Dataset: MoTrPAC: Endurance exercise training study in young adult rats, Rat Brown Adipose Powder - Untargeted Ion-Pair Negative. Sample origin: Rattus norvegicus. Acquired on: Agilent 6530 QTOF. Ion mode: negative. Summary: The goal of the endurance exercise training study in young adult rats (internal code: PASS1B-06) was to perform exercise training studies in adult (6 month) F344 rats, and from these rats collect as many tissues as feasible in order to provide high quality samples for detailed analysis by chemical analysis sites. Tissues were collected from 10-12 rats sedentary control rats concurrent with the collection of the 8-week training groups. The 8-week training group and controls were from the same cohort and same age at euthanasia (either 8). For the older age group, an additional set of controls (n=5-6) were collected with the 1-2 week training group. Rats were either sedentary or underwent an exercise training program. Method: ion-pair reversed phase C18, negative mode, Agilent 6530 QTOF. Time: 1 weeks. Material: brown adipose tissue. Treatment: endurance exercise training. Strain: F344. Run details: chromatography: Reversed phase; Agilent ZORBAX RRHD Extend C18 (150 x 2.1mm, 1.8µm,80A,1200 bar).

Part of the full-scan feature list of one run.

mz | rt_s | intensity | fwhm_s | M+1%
316.828 | 361 | 2.5e3 | 5 | -
764.732 | 361 | 2.5e3 | 5 | -
320.826 | 361 | 2.4e3 | 5 | -
946.728 | 361 | 2.2e3 | 4 | -
324.829 | 361 | 2.2e3 | 5 | -
646.785 | 362 | 7.7e3 | 8 | -
434.865 | 363 | 7.3e3 | 9 | -
864.719 | 363 | 5.7e3 | 6 | -
750.777 | 363 | 5.6e3 | 8 | -
962.696 | 363 | 3.9e3 | 7 | -
456.011 | 364 | 8.8e3 | 15 | 39
132.900 | 364 | 7.0e3 | 16 | -
137.892 | 364 | 6.5e3 | 16 | -
652.800 | 364 | 5.1e3 | 8 | -
766.743 | 364 | 4.0e3 | 9 | -
548.808 | 364 | 3.6e3 | 10 | -
554.821 | 364 | 2.4e3 | 8 | -
99.926 | 365 | 4.1e3 | 14 | -
138.891 | 365 | 2.5e3 | 8 | -
450.830 | 366 | 2.2e3 | 14 | -
402.947 | 368 | 2.5e3 | 14 | -
399.949 | 369 | 9.4e3 | 13 | 38
155.866 | 370 | 3.7e3 | 14 | -
153.868 | 371 | 5.0e3 | 13 | -
438.940 | 371 | 2.8e3 | 12 | -
270.797 | 372 | 2.3e3 | 12 | -
70.946 | 374 | 1.0e4 | 15 | -
476.959 | 374 | 5.3e3 | 5 | -
436.944 | 374 | 3.7e3 | 12 | 24
574.934 | 374 | 2.8e3 | 5 | -
72.943 | 375 | 8.9e3 | 17 | -
957.970 | 375 | 5.4e3 | 21 | -
758.969 | 375 | 4.6e3 | 8 | 27
736.986 | 375 | 3.9e3 | 8 | -
752.954 | 375 | 2.9e3 | 8 | -
596.917 | 375 | 2.5e3 | 5 | -
856.949 | 375 | 2.4e3 | 6 | -
498.941 | 375 | 2.3e3 | 5 | -
899.040 | 376 | 4.5e3 | 7 | 31
1018.999 | 376 | 2.7e3 | 7 | 32
1034.965 | 376 | 2.7e3 | 7 | -
1012.983 | 376 | 2.6e3 | 7 | 35
1181.052 | 377 | 3.8e3 | 6 | 39
1077.061 | 377 | 3.6e3 | 6 | 33
1175.033 | 377 | 2.9e3 | 6 | 33
1039.110 | 377 | 2.2e3 | 4 | -
96.970 | 378 | 1.1e4 | 6 | -
1083.075 | 378 | 8.8e3 | 6 | 30
921.022 | 378 | 8.1e3 | 7 | 27
823.046 | 378 | 7.2e3 | 6 | 28
817.031 | 378 | 5.9e3 | 6 | 29
654.977 | 378 | 5.5e3 | 7 | 12
915.006 | 378 | 4.4e3 | 6 | 31
217.003 | 378 | 3.8e3 | 6 | -
525.072 | 378 | 3.5e3 | 5 | -
199.001 | 378 | 3.1e3 | 5 | -
598.992 | 378 | 3.1e3 | 7 | -
936.989 | 378 | 2.8e3 | 8 | 38
592.976 | 378 | 2.5e3 | 6 | -
1197.017 | 378 | 2.4e3 | 6 | 36
712.932 | 378 | 2.4e3 | 6 | -
1099.041 | 378 | 2.3e3 | 6 | 39
943.003 | 378 | 2.2e3 | 7 | -
378.981 | 379 | 8.7e3 | 8 | -
660.992 | 379 | 5.3e3 | 7 | -
316.981 | 379 | 4.7e3 | 8 | -
557.004 | 379 | 4.0e3 | 5 | -
341.026 | 379 | 4.0e3 | 4 | -
78.959 | 379 | 3.4e3 | 8 | -
1040.981 | 379 | 2.5e3 | 7 | -
247.014 | 380 | 3.3e3 | 3 | -
370.224 | 386 | 2.7e3 | 9 | -
128.035 | 387 | 9.4e3 | 6 | 11
313.052 | 387 | 7.9e3 | 6 | 12
406.318 | 387 | 3.8e3 | 8 | 21
477.034 | 387 | 3.2e3 | 14 | -
325.008 | 387 | 2.6e3 | 10 | -
419.048 | 388 | 8.1e3 | 9 | 18
277.024 | 388 | 8.0e3 | 7 | -
389.038 | 388 | 4.4e3 | 8 | 22
437.021 | 388 | 3.3e3 | 4 | -
240.049 | 388 | 3.0e3 | 6 | -
531.061 | 388 | 2.9e3 | 4 | -
346.049 | 388 | 2.7e3 | 5 | -
965.999 | 389 | 5.9e3 | 4 | -
1062.019 | 389 | 5.8e3 | 4 | -
359.028 | 389 | 5.8e3 | 10 | -
483.048 | 389 | 4.5e3 | 8 | 19
346.990 | 389 | 4.1e3 | 7 | -
314.980 | 389 | 4.0e3 | 7 | -
426.995 | 389 | 4.0e3 | 7 | -
805.987 | 389 | 3.6e3 | 5 | -
320.996 | 389 | 2.5e3 | 9 | -
119.036 | 389 | 2.5e3 | 6 | -
359.026 | 390 | 5.7e3 | 9 | -
336.963 | 390 | 3.3e3 | 8 | -
411.020 | 390 | 3.3e3 | 11 | -
444.962 | 390 | 2.6e3 | 10 | -
428.995 | 390 | 2.6e3 | 4 | -
335.033 | 390 | 2.6e3 | 5 | -
